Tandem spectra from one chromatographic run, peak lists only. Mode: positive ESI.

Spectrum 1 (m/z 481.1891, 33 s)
70.0655 [60]
84.0809 [93]
86.0966 [109]
129.1024 [116]
261.0944 [83]
285.9377 [63]
422.4433 [78]
423.7585 [67]
463.1779 [103]
481.1864 [999]

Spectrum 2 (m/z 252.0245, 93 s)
55.9245 [50]
76.9469 [66]
79.9202 [58]
84.0811 [119]
86.0966 [199]
104.9682 [63]
129.1022 [87]
226.0454 [97]
252.0242 [999]

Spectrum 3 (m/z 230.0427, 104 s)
70.0655 [228]
86.0967 [122]
130.9976 [50]
171.9455 [56]
230.0426 [999]

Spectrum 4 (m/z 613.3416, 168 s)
70.0655 [147]
72.0810 [131]
84.0809 [84]
86.0965 [172]
96.0879 [49]
110.9713 [47]
120.0811 [84]
136.0749 [68]
152.0024 [54]
184.1913 [58]
613.3423 [999]

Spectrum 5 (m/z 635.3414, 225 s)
148.0732 [181]
202.0838 [424]
204.0629 [134]
206.0788 [182]
327.1680 [148]
331.1628 [999]
635.3447 [30]

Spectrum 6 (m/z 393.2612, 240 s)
124.1388 [59]
135.1158 [68]
354.2924 [62]
375.3024 [91]
393.2640 [999]

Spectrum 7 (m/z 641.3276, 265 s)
162.0921 [21]
180.1020 [56]
202.0842 [27]
212.0659 [353]
224.0660 [999]
295.1402 [39]
315.1682 [194]
337.1498 [718]
349.1495 [105]
355.1600 [122]
621.3203 [31]
641.3307 [47]

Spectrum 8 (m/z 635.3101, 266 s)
180.1019 [438]
224.0596 [211]
236.0594 [36]
242.0702 [61]
254.0707 [39]
331.1337 [145]
343.1381 [56]
349.1436 [999]
361.1440 [47]
367.1535 [339]
385.1411 [68]
456.2169 [84]
510.2286 [166]
635.3133 [42]

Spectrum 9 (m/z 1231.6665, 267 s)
56.9643 [23]
224.0597 [89]
242.0701 [47]
331.1331 [96]
349.1438 [999]
367.1537 [302]
385.1440 [108]
447.9208 [30]
456.2172 [75]
510.2290 [109]
635.3124 [35]
644.5872 [35]
852.9667 [36]

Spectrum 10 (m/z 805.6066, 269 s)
150.0063 [31]
159.9749 [31]
204.0164 [38]
231.8128 [38]
280.0811 [33]
293.3589 [43]
413.2665 [401]
414.3047 [999]
415.3077 [399]
435.2488 [72]
561.3143 [40]

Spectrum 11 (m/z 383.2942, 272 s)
81.0701 [203]
95.0856 [400]
107.0855 [281]
109.1014 [310]
121.1012 [333]
133.1013 [359]
135.1166 [288]
147.1168 [311]
159.1170 [216]
161.1327 [322]
173.1324 [204]
189.1644 [206]
365.2839 [295]
383.2920 [999]

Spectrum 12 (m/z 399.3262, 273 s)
81.0701 [419]
95.0857 [398]
107.0855 [315]
109.1012 [531]
119.0855 [190]
121.1009 [211]
145.1012 [237]
147.1169 [197]
159.1171 [241]
175.1482 [194]
213.1644 [230]
255.2114 [226]
381.3167 [766]
399.3228 [999]

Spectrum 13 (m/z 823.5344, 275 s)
60.9265 [39]
385.3821 [40]
395.2281 [175]
413.2361 [741]
431.2469 [999]
449.2574 [275]
576.5632 [40]

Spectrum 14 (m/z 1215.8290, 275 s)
182.9549 [48]
278.9616 [67]
395.2276 [97]
413.2366 [654]
431.2459 [999]
449.2571 [225]
728.2369 [67]
813.6312 [69]

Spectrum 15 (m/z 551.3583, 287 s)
102.9420 [23]
109.9372 [28]
118.9544 [24]
126.0916 [30]
136.1122 [349]
147.8685 [25]
180.1020 [999]
259.1808 [175]
272.1890 [24]
305.1864 [54]
344.3904 [25]

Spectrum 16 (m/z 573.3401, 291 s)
146.0579 [140]
148.0734 [234]
184.0728 [24]
202.0838 [999]
281.1629 [47]
315.1681 [606]
327.1680 [263]
573.3386 [99]

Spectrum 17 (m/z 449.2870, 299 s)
74.0172 [48]
137.0458 [198]
139.9138 [49]
143.8751 [52]
309.3679 [54]
373.1675 [200]
411.1840 [78]
429.1933 [154]
449.2891 [999]

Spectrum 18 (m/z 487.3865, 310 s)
80.9448 [61]
209.1262 [999]
327.3076 [74]
423.2726 [60]

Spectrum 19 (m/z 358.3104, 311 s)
81.0700 [150]
95.0855 [191]
100.0755 [118]
107.0856 [116]
109.1012 [153]
121.1012 [161]
135.1168 [216]
147.1167 [101]
149.1325 [200]
163.1482 [126]
177.1274 [122]
323.2735 [373]
341.2841 [359]
358.3138 [999]

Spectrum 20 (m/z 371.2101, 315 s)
56.9653 [59]
98.9754 [132]
115.0064 [58]
116.9857 [79]
133.0170 [68]
134.9965 [47]
147.1170 [33]
267.1633 [999]
269.1795 [115]
285.1740 [161]
307.1945 [41]
325.2056 [143]
343.2156 [99]
371.2113 [523]

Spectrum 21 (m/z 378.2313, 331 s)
68.9545 [23]
78.8875 [25]
197.0918 [29]
241.1099 [35]
243.0905 [88]
261.1010 [53]
303.6734 [35]
319.1947 [399]
337.1690 [51]
337.2047 [999]
355.2160 [630]

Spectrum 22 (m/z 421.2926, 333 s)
61.0225 [27]
146.9821 [89]
167.1154 [63]
170.9052 [30]
209.1260 [31]
321.1460 [73]
352.7726 [31]
361.2704 [80]
421.2914 [999]

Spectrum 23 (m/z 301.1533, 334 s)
59.0496 [79]
67.0548 [78]
69.0701 [56]
78.9072 [51]
81.0337 [73]
81.0699 [97]
95.0856 [118]
109.1017 [56]
185.0812 [82]
269.1594 [70]
273.1595 [182]
282.3148 [71]
301.1547 [999]

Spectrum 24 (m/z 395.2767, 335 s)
71.0858 [103]
81.0337 [101]
99.0799 [66]
317.2508 [151]
326.8493 [83]
395.2775 [999]

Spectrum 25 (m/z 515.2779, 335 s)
116.9719 [59]
174.9900 [65]
185.0113 [87]
189.0053 [131]
203.0212 [478]
359.1889 [48]
399.1825 [77]
413.1994 [128]
415.2145 [999]
431.2090 [87]
433.2245 [143]
449.2189 [61]
469.2461 [114]
492.2604 [65]

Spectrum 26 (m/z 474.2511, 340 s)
153.0412 [128]
154.0837 [88]
196.0945 [122]
203.0210 [384]
337.1460 [113]
339.1619 [153]
341.1774 [137]
357.1725 [295]
359.1885 [279]
413.1979 [471]
415.2137 [915]
433.2237 [760]
451.2333 [368]
469.2464 [999]

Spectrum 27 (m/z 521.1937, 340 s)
62.9821 [125]
146.9119 [156]
162.9070 [230]
164.9223 [280]
178.9025 [106]
297.1653 [76]
401.2446 [228]
415.2455 [59]
419.2528 [254]
433.2645 [123]
434.2667 [74]
503.1837 [897]
517.1623 [264]
521.1949 [999]

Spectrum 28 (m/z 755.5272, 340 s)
397.2396 [126]
415.2519 [999]
433.2625 [359]
438.2675 [23]

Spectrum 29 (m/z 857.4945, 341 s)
134.9354 [49]
225.2644 [70]
331.9920 [57]
381.2765 [999]
399.2869 [81]
457.8647 [62]
479.3141 [113]
480.3138 [192]
481.2044 [62]
737.4515 [72]

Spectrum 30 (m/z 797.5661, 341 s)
207.9888 [47]
292.0035 [46]
415.2522 [186]
416.2555 [96]
421.2694 [999]
433.2618 [126]
434.2642 [73]
439.4731 [50]

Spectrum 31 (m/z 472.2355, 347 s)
185.0112 [101]
189.0056 [53]
203.0214 [245]
299.0965 [60]
335.1513 [80]
355.1572 [158]
357.1742 [90]
359.1538 [65]
373.1664 [217]
375.1833 [283]
431.2071 [290]
449.2192 [999]
467.2291 [60]
472.2376 [82]

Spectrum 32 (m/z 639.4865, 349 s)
321.2099 [366]
339.2207 [999]
357.2312 [661]
375.2420 [75]
380.2450 [28]
639.4864 [73]

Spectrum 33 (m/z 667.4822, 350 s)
98.9754 [27]
139.8754 [22]
166.0541 [26]
214.2638 [23]
321.2099 [388]
339.2208 [999]
339.2627 [47]
345.2374 [463]
345.2757 [43]
357.2312 [652]
375.2407 [89]
380.2479 [26]
390.9856 [23]
667.4819 [65]

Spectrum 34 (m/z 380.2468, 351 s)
174.9899 [85]
181.0507 [42]
185.0105 [122]
189.0057 [264]
199.0262 [82]
203.0212 [136]
213.0418 [62]
217.0366 [77]
321.2094 [439]
337.1674 [83]
339.1832 [145]
339.2204 [999]
357.2316 [643]
375.2426 [64]

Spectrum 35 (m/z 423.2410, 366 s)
56.9653 [41]
84.9599 [84]
98.9754 [601]
116.9858 [415]
134.9964 [231]
144.9804 [32]
162.9911 [66]
335.2259 [195]
359.2265 [73]
363.2215 [64]
377.2365 [999]
423.2455 [24]

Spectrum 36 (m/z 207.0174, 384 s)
115.9641 [999]
116.9718 [43]
133.9745 [449]
156.9906 [63]
165.9909 [94]
184.0015 [197]

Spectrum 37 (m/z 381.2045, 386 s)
116.9721 [313]
145.0160 [156]
158.9952 [175]
170.9955 [133]
173.0105 [336]
174.9898 [395]
177.0055 [310]
185.0107 [199]
189.0057 [689]
199.0266 [188]
203.0211 [222]
299.1530 [175]
317.1621 [999]
335.1731 [498]

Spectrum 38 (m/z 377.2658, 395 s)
98.9753 [119]
113.0599 [29]
116.9860 [104]
125.0208 [118]
134.9967 [59]
194.0217 [17]
335.2263 [29]
347.0283 [18]
375.0674 [19]
377.2675 [999]

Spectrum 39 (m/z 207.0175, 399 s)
115.9641 [999]
116.9719 [49]
133.9746 [431]
156.9906 [58]
165.9910 [93]
184.0015 [200]

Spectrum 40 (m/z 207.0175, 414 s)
115.9641 [999]
116.9719 [47]
133.9746 [452]
156.9907 [56]
165.9910 [82]
184.0015 [195]

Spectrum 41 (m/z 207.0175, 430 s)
115.9641 [999]
116.9719 [40]
133.9746 [445]
138.9796 [22]
156.9906 [60]
165.9911 [99]
184.0015 [186]

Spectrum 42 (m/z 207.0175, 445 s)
115.9641 [999]
116.9720 [36]
133.9746 [442]
138.9800 [21]
156.9908 [67]
165.1132 [33]
165.9910 [81]
184.0016 [207]

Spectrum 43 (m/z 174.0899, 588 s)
92.0368 [218]
128.9945 [56]
132.0558 [59]
133.0633 [389]
174.0900 [999]

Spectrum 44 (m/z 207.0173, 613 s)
115.9640 [999]
116.9718 [48]
124.0868 [25]
133.9745 [451]
148.0868 [23]
156.9906 [56]
165.1134 [38]
165.9909 [89]
184.0015 [195]

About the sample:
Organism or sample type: Homo sapiens
Instrument: Q Exactive
Run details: clinical group: rheumatoid arthritis; material: feces; time: 14 days before diet; treatment: Rox diet
Data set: Pilot Data - Human Rheumatoid arthritis
